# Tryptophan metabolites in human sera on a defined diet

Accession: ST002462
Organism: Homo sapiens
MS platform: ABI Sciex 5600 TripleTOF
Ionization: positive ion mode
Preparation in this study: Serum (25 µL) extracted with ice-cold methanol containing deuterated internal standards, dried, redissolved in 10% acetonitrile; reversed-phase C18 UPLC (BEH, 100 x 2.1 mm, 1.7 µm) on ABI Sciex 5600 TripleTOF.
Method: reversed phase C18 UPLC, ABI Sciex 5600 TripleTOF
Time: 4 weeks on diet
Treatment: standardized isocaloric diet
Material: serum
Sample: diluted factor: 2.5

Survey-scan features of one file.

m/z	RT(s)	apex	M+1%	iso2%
110.018	39	2.9e3	-	-
175.137	44	4.1e3	9	-
156.092	44	1.7e3	9	-
130.098	44	1.5e3	-	-
408.970	44	1.3e3	20	-
147.127	44	1.2e3	8	-
327.091	46	2.2e3	15	-
363.972	48	1.7e4	-	-
226.976	53	6.1e4	5	-
430.966	53	5.4e4	-	-
158.980	53	4.4e4	-	-
362.970	53	3.6e4	-	-
498.964	53	3.4e4	16	-
90.984	53	1.7e4	1	-
242.953	53	1.0e4	-	-
446.943	53	9.5e3	-	-
378.947	53	6.8e3	-	-
294.973	53	5.5e3	-	-
219.107	53	2.6e3	9	-
174.956	53	2.3e3	-	-
191.097	53	2.1e3	-	-
200.062	53	1.3e3	-	-
336.056	55	1.2e3	-	-
203.073	58	1.5e5	10	2
162.128	58	2.9e4	-	-
140.081	58	1.8e4	-	-
114.076	58	1.0e4	-	-
280.124	58	8.0e3	-	-
104.116	58	6.1e3	-	-
130.062	58	5.7e3	-	-
219.050	58	2.0e3	-	-
116.081	60	2.2e4	-	-
61.043	60	9.2e3	-	-
276.151	60	6.9e3	-	-
70.070	60	4.2e3	-	-
298.135	60	2.6e3	-	-
294.038	60	2.5e3	-	-
138.066	60	1.1e3	-	-
166.101	60	1.1e3	-	-
118.097	62	2.0e4	7	-
229.180	65	4.8e3	18	-
187.077	65	1.5e3	10	-
241.182	65	1.2e3	-	-
97.036	65	1.1e3	-	-
148.111	65	1.1e3	-	-
130.098	69	1.1e4	8	-
54.011	69	8.5e3	-	-
84.087	69	3.8e3	-	-
158.133	69	1.2e3	-	-
79.026	71	6.6e4	-	-
64.001	71	9.2e3	-	-
81.023	71	6.6e3	-	-
185.050	71	2.9e3	-	-
142.038	71	2.4e3	-	-
137.059	74	5.4e3	-	-
166.074	74	2.9e3	-	-
91.061	74	1.3e3	-	-
206.010	76	1.1e3	-	-
234.008	76	1.1e3	-	-
86.103	78	1.0e4	-	-
132.114	78	9.2e3	-	-
130.062	94	1.6e3	7	-
276.177	106	2.0e3	-	-
86.066	106	1.8e3	-	-
153.081	106	1.7e3	-	-
294.190	106	1.5e3	-	-
232.180	122	1.7e3	-	-
192.086	127	1.7e3	-	-
209.115	127	1.4e3	-	-
120.091	136	5.8e4	16	-
166.103	136	5.6e4	14	-
103.063	136	6.4e3	-	-
131.061	136	2.7e3	-	-
107.058	136	1.3e3	-	-
149.074	138	2.9e3	-	-
247.158	145	1.1e3	-	-
262.068	150	1.1e3	-	-
96.969	159	2.2e3	-	-
158.977	159	2.1e3	-	-
130.979	159	2.0e3	10	-
112.966	159	1.4e3	-	-
352.355	159	1.1e3	-	-
328.178	161	1.8e3	-	-
100.084	166	1.2e4	7	-
204.031	173	1.8e3	-	-
186.077	177	1.5e3	-	-
189.094	182	3.2e4	-	-
117.068	182	1.1e3	-	-
246.198	191	2.8e3	-	-
367.195	196	1.9e3	-	-
185.148	203	2.8e3	-	-
157.099	203	2.5e3	-	-
352.356	205	2.3e3	39	-
79.027	207	1.3e3	3	-
181.091	209	6.3e3	-	-
472.745	219	1.3e3	-	-
114.101	228	1.4e3	-	-
239.116	230	1.1e3	15	-
169.103	246	9.7e3	-	-
151.090	246	6.7e3	-	-
123.092	246	6.0e3	-	-
170.108	246	2.2e3	-	-
95.093	246	2.1e3	-	-
141.105	246	1.6e3	-	-
124.095	246	1.2e3	-	-
105.079	246	1.1e3	-	-
173.098	249	1.8e3	-	-
156.117	260	3.4e3	-	-
139.089	260	1.9e3	-	-
128.119	260	1.5e3	-	-
197.150	267	1.3e3	-	-
182.134	272	1.5e3	-	-
142.137	272	1.3e3	-	-
160.149	272	1.1e3	-	-
180.118	274	2.1e3	16	-
95.093	274	1.4e3	11	-
158.134	274	1.3e3	13	-
141.105	274	1.2e3	-	-
211.117	281	2.8e3	-	-
96.969	281	2.6e3	-	-
158.977	281	2.5e3	-	-
130.978	281	2.4e3	-	-
153.106	281	2.4e3	-	-
253.133	281	2.3e3	-	-
171.118	281	1.7e3	-	-
89.947	281	1.1e3	-	-
217.130	288	5.3e3	-	-
257.129	288	3.6e3	-	-
209.101	299	2.3e3	11	-
187.116	304	3.1e3	20	-
195.102	308	5.6e3	-	-
120.092	308	1.7e3	-	-
227.115	315	3.5e3	-	-
187.116	315	3.0e3	-	-
352.356	315	1.2e3	38	-
117.945	315	1.0e3	-	-
209.102	324	4.1e3	-	-
231.149	324	2.9e3	-	-
123.092	324	1.4e3	-	-
169.104	324	1.3e3	21	-
170.135	334	8.2e4	-	-
210.133	334	4.0e4	-	-
227.153	334	2.1e4	13	-
142.137	334	1.4e4	-	-
153.107	334	1.1e4	-	-
135.093	334	6.2e3	-	-
125.108	334	6.1e3	-	-
316.099	334	3.6e3	-	-
107.095	334	2.7e3	-	-
169.104	334	2.0e3	-	-
286.168	334	1.9e3	-	-
290.196	336	2.6e3	-	-
285.166	340	1.4e3	-	-
151.090	352	2.2e3	-	-
183.121	352	2.0e3	-	-
333.229	352	1.4e3	-	-
172.151	363	3.1e4	12	1
194.136	363	2.9e4	12	-
155.122	363	2.3e4	12	-
109.111	363	1.0e4	10	-
212.149	363	3.2e3	10	-
271.082	363	1.7e3	-	-
67.059	363	1.3e3	-	-
137.109	363	1.1e3	9	-
201.134	370	5.8e3	-	-
241.132	370	5.2e3	-	-
202.138	370	1.5e3	-	-
286.236	375	4.0e3	31	-
201.133	380	3.7e3	-	-
252.186	382	1.8e3	-	-
153.039	382	1.2e3	-	-
206.104	384	1.5e3	-	-
197.138	386	2.6e3	-	-
255.150	386	1.8e3	-	-
201.134	391	2.4e3	-	-
303.210	396	3.0e4	-	-
239.118	403	3.6e3	-	-
299.183	405	4.3e3	25	-
259.184	405	3.4e3	-	-
153.039	405	2.5e3	19	-
173.098	405	1.5e3	-	-
175.052	405	1.3e3	-	-
226.042	405	1.1e3	-	-
184.152	412	3.8e3	-	-
112.966	416	1.8e3	-	-
273.199	416	1.2e3	18	-
153.142	426	1.3e3	-	-
130.077	435	2.5e3	-	-
301.155	435	1.4e3	-	-
311.184	442	2.4e3	18	-
271.186	442	2.4e3	-	-
253.173	442	1.1e3	-	-
171.119	444	7.7e3	-	-
211.117	444	7.1e3	-	-
283.084	444	6.3e3	-	-
125.108	444	6.2e3	-	-
195.120	444	4.5e3	-	-
109.110	444	2.0e3	-	-
97.109	444	1.8e3	-	-
155.122	444	1.4e3	-	-
